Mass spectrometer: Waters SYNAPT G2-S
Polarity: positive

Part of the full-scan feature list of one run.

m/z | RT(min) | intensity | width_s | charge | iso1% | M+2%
259.141 | 8.95 | 7.1e2 | 12 | - | - | -
829.365 | 8.95 | 5.1e2 | 3 | 1 | 43 | -
274.103 | 8.97 | 1.6e3 | 14 | 1 | 30 | -
260.088 | 8.97 | 1.5e3 | 5 | - | - | -
278.123 | 8.97 | 1.1e3 | 6 | - | - | -
568.149 | 8.97 | 9.3e2 | 4 | - | - | -
243.097 | 8.97 | 8.8e2 | 29 | - | - | -
225.087 | 8.97 | 8.6e2 | 7 | - | - | -
486.503 | 8.97 | 7.6e2 | 12 | - | - | -
284.079 | 8.97 | 7.1e2 | 14 | - | - | -
292.113 | 8.97 | 5.0e2 | 5 | - | - | -
374.129 | 8.99 | 1.6e3 | 5 | - | - | -
114.066 | 8.99 | 1.2e3 | 5 | - | - | -
278.087 | 8.99 | 1.2e3 | 5 | - | - | -
354.139 | 8.99 | 1.1e3 | 8 | - | - | -
363.164 | 8.99 | 8.7e2 | 7 | - | - | -
480.133 | 8.99 | 6.8e2 | 5 | - | - | -
275.136 | 8.99 | 6.6e2 | 4 | - | - | -
372.150 | 8.99 | 6.6e2 | 6 | - | - | -
236.055 | 8.99 | 5.2e2 | 5 | - | - | -
600.214 | 8.99 | 4.8e2 | 4 | - | - | -
228.071 | 9.00 | 9.8e2 | 3 | - | - | -
321.083 | 9.00 | 8.0e2 | 9 | - | - | -
515.144 | 9.00 | 7.2e2 | 8 | - | - | -
266.076 | 9.00 | 4.8e2 | 6 | - | - | -
765.492 | 9.04 | 2.4e3 | 8 | - | - | -
522.201 | 9.04 | 1.7e3 | 17 | 1 | 26 | -
230.995 | 9.04 | 1.0e3 | 10 | - | - | -
480.005 | 9.04 | 1.0e3 | 8 | - | - | -
765.991 | 9.04 | 8.5e2 | 7 | - | - | -
460.981 | 9.04 | 8.4e2 | 10 | - | - | -
787.587 | 9.04 | 7.0e2 | 8 | - | - | -
250.017 | 9.04 | 6.8e2 | 5 | - | - | -
712.951 | 9.04 | 6.7e2 | 11 | - | - | -
345.988 | 9.04 | 5.1e2 | 5 | - | - | -
824.482 | 9.04 | 4.6e2 | 5 | 1 | 66 | -
766.489 | 9.06 | 2.3e3 | 6 | 1 | 25 | -
133.028 | 9.06 | 2.3e3 | 8 | - | - | -
575.975 | 9.06 | 7.3e2 | 6 | - | - | -
823.488 | 9.06 | 6.5e2 | 6 | 1 | 23 | 47
708.500 | 9.06 | 6.4e2 | 5 | 1 | 52 | -
615.101 | 9.06 | 6.3e2 | 6 | 2 | 72 | -
650.997 | 9.06 | 6.3e2 | 7 | - | - | -
845.087 | 9.06 | 6.3e2 | 6 | 1 | 70 | -
788.586 | 9.06 | 6.2e2 | 4 | - | - | -
637.194 | 9.06 | 4.4e2 | 8 | - | - | -
672.594 | 9.07 | 7.0e2 | 8 | 1 | 59 | -
708.491 | 9.07 | 6.3e2 | 9 | 1 | 52 | -
690.968 | 9.07 | 6.2e2 | 8 | - | - | -
730.090 | 9.07 | 6.2e2 | 8 | 1 | 40 | -
479.005 | 9.07 | 5.9e2 | 7 | - | - | -
752.187 | 9.07 | 4.9e2 | 9 | 1 | 26 | -
295.149 | 9.09 | 1.3e3 | 13 | - | - | -
259.129 | 9.09 | 7.2e2 | 6 | - | - | -
321.080 | 9.09 | 6.6e2 | 12 | - | - | -
652.976 | 9.11 | 4.5e2 | 7 | - | - | -
120.011 | 9.14 | 5.5e2 | 6 | - | - | -
728.926 | 9.14 | 5.5e2 | 14 | - | - | -
209.059 | 9.14 | 4.8e2 | 7 | - | - | -
363.165 | 9.17 | 1.1e3 | 5 | - | - | -
173.021 | 9.19 | 1.1e3 | 7 | - | - | -
203.066 | 9.22 | 1.8e3 | 6 | - | - | -
130.050 | 9.22 | 1.8e3 | 6 | - | - | -
335.073 | 9.22 | 1.6e3 | 6 | - | - | -
221.076 | 9.22 | 1.6e3 | 6 | - | - | -
279.155 | 9.22 | 9.3e2 | 15 | - | - | -
106.049 | 9.22 | 6.4e2 | 6 | - | - | -
175.072 | 9.22 | 5.6e2 | 5 | - | - | -
243.058 | 9.22 | 5.5e2 | 6 | - | - | -
262.102 | 9.24 | 7.7e2 | 5 | - | - | -
261.035 | 9.24 | 5.3e2 | 7 | - | - | -
173.055 | 9.26 | 4.4e2 | 5 | - | - | -
265.138 | 9.27 | 5.9e2 | 13 | - | - | -
192.051 | 9.27 | 5.1e2 | 4 | - | - | -
279.685 | 9.29 | 2.1e3 | 12 | 2 | 37 | -
298.096 | 9.29 | 1.4e3 | 13 | 1 | 18 | -
337.171 | 9.29 | 9.3e2 | 6 | - | - | -
248.087 | 9.29 | 7.5e2 | 9 | - | - | -
328.124 | 9.29 | 5.9e2 | 10 | - | - | -
230.076 | 9.29 | 4.5e2 | 7 | - | - | -
364.062 | 9.31 | 2.1e3 | 8 | 1 | 21 | 19
724.336 | 9.31 | 7.5e2 | 7 | - | - | -
545.113 | 9.31 | 5.2e2 | 4 | - | - | -
243.043 | 9.31 | 4.7e2 | 8 | - | - | -
260.087 | 9.33 | 2.0e3 | 4 | - | - | -
255.133 | 9.33 | 1.7e3 | 8 | 1 | 15 | -
126.055 | 9.33 | 1.5e3 | 15 | - | - | -
486.502 | 9.33 | 7.9e2 | 22 | - | - | -
284.331 | 9.33 | 7.6e2 | 18 | - | - | -
136.062 | 9.33 | 7.3e2 | 20 | - | - | -
114.066 | 9.33 | 6.6e2 | 4 | - | - | -
426.061 | 9.33 | 6.0e2 | 5 | - | - | -
810.367 | 9.33 | 5.8e2 | 6 | - | - | -
206.044 | 9.33 | 5.6e2 | 10 | - | - | -
289.147 | 9.33 | 5.0e2 | 13 | - | - | -
248.112 | 9.33 | 4.7e2 | 11 | - | - | -
239.138 | 9.34 | 2.0e3 | 10 | 1 | 17 | -
299.149 | 9.34 | 1.4e3 | 13 | - | - | -
332.145 | 9.34 | 1.2e3 | 4 | - | - | -
227.110 | 9.34 | 7.0e2 | 15 | - | - | -
